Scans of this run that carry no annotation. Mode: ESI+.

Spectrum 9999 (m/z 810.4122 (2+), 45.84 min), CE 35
665.779 7
666.431 6
679.774 28
680.497 27
722.653 11
727.722 4
735.979 4
736.703 100
788.064 17
788.982 3
793.153 5
793.827 4
994.365 3
1065.368 7
1066.489 4
1164.443 19
1165.444 10
1221.485 8
1222.519 4

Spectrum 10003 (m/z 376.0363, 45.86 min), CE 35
307.951 100
309.076 6

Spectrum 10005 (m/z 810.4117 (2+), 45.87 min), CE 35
308.168 4
439.094 3
456.141 4
538.287 4
666.126 23
671.301 4
680.039 90
680.961 14
722.599 23
723.486 4
727.621 8
728.473 4
736.298 100
737.029 90
787.831 14
788.502 23
793.354 12
794.296 4
994.347 7
995.483 3
1065.397 13
1066.380 7
1164.449 34
1165.482 18
1166.575 4
1221.509 13
1222.506 10
1223.473 3

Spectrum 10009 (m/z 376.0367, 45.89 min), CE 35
307.904 100
308.999 6

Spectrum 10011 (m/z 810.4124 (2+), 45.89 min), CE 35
308.234 4
456.114 3
538.294 4
555.283 3
666.076 23
666.955 5
680.042 89
680.934 10
722.638 25
727.652 8
728.539 4
736.360 100
737.048 77
787.757 15
788.508 15
792.883 6
793.682 10
994.462 6
995.437 3
1065.514 13
1066.495 6
1164.478 31
1165.474 20
1166.491 5
1221.498 14
1222.501 10
1223.500 4

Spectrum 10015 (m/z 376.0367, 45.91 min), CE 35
307.929 100
308.962 7

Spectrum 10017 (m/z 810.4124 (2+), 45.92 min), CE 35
665.837 8
666.644 7
679.768 28
680.499 22
722.608 12
727.860 6
736.626 100
788.097 13
788.954 3
792.879 3
793.666 6
994.315 5
1065.373 7
1066.482 4
1164.422 19
1165.483 11
1221.484 8
1222.481 5

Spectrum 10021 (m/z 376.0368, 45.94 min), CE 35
307.919 100
308.952 5

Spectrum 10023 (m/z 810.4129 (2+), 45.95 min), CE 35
308.263 5
439.248 3
456.254 4
538.350 3
555.267 3
666.078 24
667.015 4
680.017 84
681.014 10
722.589 23
723.441 4
727.732 8
728.507 3
736.346 100
737.047 74
787.808 13
788.532 16
792.879 6
793.593 9
994.470 6
995.488 3
1065.382 12
1066.368 6
1164.461 36
1165.584 22
1166.670 3
1221.472 13
1222.500 9
1223.645 3

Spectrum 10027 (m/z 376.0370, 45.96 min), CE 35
307.937 100
308.922 5

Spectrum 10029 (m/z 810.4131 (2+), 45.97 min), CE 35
308.216 3
665.715 8
666.492 10
679.948 57
680.891 10
722.597 14
723.400 3
727.674 5
736.117 18
736.753 100
787.865 11
788.585 10
793.101 6
793.994 5
994.352 5
1065.464 8
1066.407 5
1164.417 20
1165.493 15
1166.581 4
1221.428 10
1222.559 7

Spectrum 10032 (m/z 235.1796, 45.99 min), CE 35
86.044 100
87.029 5

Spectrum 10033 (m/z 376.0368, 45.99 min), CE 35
307.953 100
308.910 3

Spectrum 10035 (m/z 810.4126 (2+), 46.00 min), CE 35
308.134 6
439.267 3
456.222 5
538.204 3
665.807 13
666.490 14
671.383 5
679.774 52
680.550 57
722.637 25
723.595 4
727.459 4
728.066 7
736.341 97
736.983 100
787.838 17
788.570 15
793.088 10
794.115 6
994.485 9
995.477 3
1065.349 15
1066.442 8
1164.476 35
1165.514 20
1166.436 7
1221.385 14
1222.475 11

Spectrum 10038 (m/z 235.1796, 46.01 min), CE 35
85.990 100
87.071 5

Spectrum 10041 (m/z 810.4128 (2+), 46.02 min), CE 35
308.185 4
538.355 3
666.037 23
667.011 5
671.102 3
680.004 82
681.005 14
722.628 20
723.467 3
727.469 5
728.317 6
736.324 96
737.007 100
787.781 14
788.522 16
793.147 11
794.057 5
994.387 7
995.484 3
1065.456 13
1066.395 7
1164.460 31
1165.580 18
1166.589 3
1221.554 15
1222.531 8
1358.674 3

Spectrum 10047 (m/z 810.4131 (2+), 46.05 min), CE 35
666.106 16
679.775 33
680.483 28
722.272 9
723.097 11
728.001 7
736.525 100
737.467 14
788.023 18
788.839 3
793.038 7
794.020 4
994.350 4
995.435 3
1065.387 10
1066.427 5
1164.462 22
1165.453 12
1166.434 4
1221.544 9
1222.529 5

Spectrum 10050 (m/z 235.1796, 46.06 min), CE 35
86.053 100
87.047 6

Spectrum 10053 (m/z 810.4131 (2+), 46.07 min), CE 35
665.836 8
666.634 8
679.741 29
680.505 26
722.574 13
727.804 6
736.573 100
737.491 9
788.069 18
792.928 3
793.594 5
994.353 4
1065.390 9
1066.465 4
1164.432 19
1165.483 10
1166.484 3
1221.451 7
1222.534 6

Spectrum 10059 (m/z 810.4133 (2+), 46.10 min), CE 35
456.111 3
665.886 9
666.565 8
679.786 29
680.463 27
722.341 5
723.032 8
728.218 6
736.551 100
737.486 14
787.765 8
788.497 11
793.403 7
994.416 3
1065.354 8
1066.342 5
1164.455 19
1165.515 12
1221.540 9
1222.510 5

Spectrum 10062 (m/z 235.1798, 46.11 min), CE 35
86.032 100
87.085 5

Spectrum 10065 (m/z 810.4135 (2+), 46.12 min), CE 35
665.915 11
666.572 5
679.824 30
680.489 28
722.576 12
723.459 3
727.804 5
736.506 100
737.471 17
788.160 18
793.590 6
994.378 4
1065.381 7
1066.310 4
1164.485 20
1165.476 12
1166.505 5
1221.475 9
1222.460 7

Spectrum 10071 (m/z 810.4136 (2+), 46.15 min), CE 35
308.150 4
456.264 4
538.275 4
666.061 26
666.952 4
680.045 90
681.039 15
722.395 14
723.028 12
727.713 7
736.335 100
737.045 88
787.799 17
788.567 20
793.201 12
794.045 5
994.333 9
995.383 4
1065.462 14
1066.486 7
1164.427 33
1165.485 19
1166.515 6
1221.439 15
1222.547 10
1223.602 3
1358.683 3

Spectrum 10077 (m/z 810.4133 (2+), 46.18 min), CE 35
308.127 5
666.055 19
679.821 46
680.490 43
722.656 20
723.511 4
727.413 4
728.062 5
736.320 100
737.074 75
788.057 25
788.999 5
793.195 9
794.011 5
994.432 6
1065.367 13
1066.440 8
1164.469 32
1165.479 16
1166.555 5
1221.454 13
1222.535 10

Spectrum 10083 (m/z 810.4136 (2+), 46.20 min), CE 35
308.197 4
456.268 4
666.012 27
666.995 5
679.982 97
680.932 14
681.707 4
722.652 24
723.447 4
727.377 4
728.051 8
736.348 91
736.992 100
788.090 32
788.943 6
792.726 3
793.530 14
994.339 9
995.378 5
1065.431 14
1066.497 9
1164.399 40
1165.490 20
1166.526 7
1221.416 16
1222.498 11
1358.515 3

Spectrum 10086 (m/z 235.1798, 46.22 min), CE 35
86.012 100
87.144 4

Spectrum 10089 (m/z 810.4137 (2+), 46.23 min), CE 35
665.839 9
666.613 9
679.745 33
680.482 29
722.615 14
727.707 6
736.541 100
737.494 16
788.037 16
789.001 4
793.534 7
994.410 3
1065.381 9
1066.422 5
1164.410 19
1165.462 13
1166.464 5
1221.406 9
1222.496 7

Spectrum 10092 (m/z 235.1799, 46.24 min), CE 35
86.041 100
87.094 5

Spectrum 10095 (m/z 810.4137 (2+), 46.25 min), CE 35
665.817 7
666.554 10
679.765 36
680.559 32
722.618 14
723.488 4
727.674 6
735.948 5
736.581 100
737.481 16
787.768 9
788.599 13
793.482 8
994.486 5
1065.406 8
1066.479 5
1164.489 23
1165.531 11
1166.520 3
1221.509 9
1222.432 8

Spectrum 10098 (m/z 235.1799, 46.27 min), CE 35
86.022 100
87.141 5

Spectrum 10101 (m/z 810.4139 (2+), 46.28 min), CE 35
665.984 15
666.878 3
679.790 29
680.524 29
722.587 14
727.610 5
736.557 100
737.472 16
788.043 16
793.130 8
793.995 5
994.341 4
1065.397 10
1066.493 4
1164.474 21
1165.482 10
1221.522 8
1222.492 6

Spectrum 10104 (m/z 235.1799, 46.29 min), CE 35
86.013 100
86.987 5

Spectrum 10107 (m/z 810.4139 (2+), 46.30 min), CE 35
665.775 6
666.518 7
679.782 29
680.495 29
722.412 11
723.154 7
727.627 7
736.523 100
737.480 16
788.173 21
792.814 3
793.444 6
994.340 4
1065.356 8
1066.425 5
1164.429 20
1165.452 11
1166.506 4
1221.491 9
1222.564 6

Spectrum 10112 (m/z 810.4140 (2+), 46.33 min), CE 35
308.223 4
456.191 4
538.181 4
666.058 27
667.000 4
679.771 60
680.485 45
681.491 3
722.581 24
723.402 4
727.631 10
728.649 5
736.318 100
736.989 91
780.250 3
787.768 14
788.537 15
792.714 5
793.578 11
994.418 8
995.316 3
1065.380 15
1066.474 9
1164.490 35
1165.507 21
1166.559 4
1221.502 14
1222.519 9
1223.475 3

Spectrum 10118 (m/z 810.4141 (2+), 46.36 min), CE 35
308.232 3
666.082 15
679.775 31
680.551 30
722.318 9
722.981 8
727.376 3
728.063 5
736.546 100
737.480 16
788.102 16
793.326 5
794.081 4
994.372 5
1065.469 10
1066.423 5
1164.456 19
1165.421 12
1166.552 4
1221.451 10
1222.507 7

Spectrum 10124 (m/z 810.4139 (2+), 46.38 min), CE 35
308.185 5
456.257 3
666.071 22
680.036 83
681.001 11
722.715 23
727.651 10
736.316 100
737.055 74
788.046 25
788.954 6
793.102 8
793.984 5
994.367 8
995.459 3
1065.483 14
1066.491 5
1164.498 30
1165.485 20
1166.460 6
1221.566 15
1222.547 7
1223.419 4

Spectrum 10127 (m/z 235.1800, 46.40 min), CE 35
86.014 100
87.049 5

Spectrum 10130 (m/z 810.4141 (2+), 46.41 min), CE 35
666.086 15
679.980 53
680.957 8
722.638 14
727.705 4
736.552 100
737.488 15
787.836 11
788.522 9
793.176 7
994.373 5
1065.460 8
1066.500 4
1164.482 20
1165.523 13
1221.457 8
1222.518 7

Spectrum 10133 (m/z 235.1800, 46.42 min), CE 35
86.003 100
87.048 6

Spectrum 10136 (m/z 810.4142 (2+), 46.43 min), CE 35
308.253 5
421.219 3
456.122 3
538.321 3
665.836 17
666.567 12
679.852 62
680.589 45
722.586 24
723.475 4
727.722 9
728.629 4
736.315 100
737.009 98
780.225 3
788.103 29
789.013 4
793.295 14
994.441 7
995.320 3
1065.377 15
1066.395 8
1164.489 38
1165.521 23
1166.511 5
1221.566 16
1222.524 9
1223.449 3

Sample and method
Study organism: Cucurbita maxima
Mass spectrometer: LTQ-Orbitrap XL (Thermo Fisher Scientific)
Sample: organism: Cucurbita maxima; treatment: boiled; isolate: KDRI2022_SE67_CM0001
Study: LC-MS analysis of boiled squash
Repository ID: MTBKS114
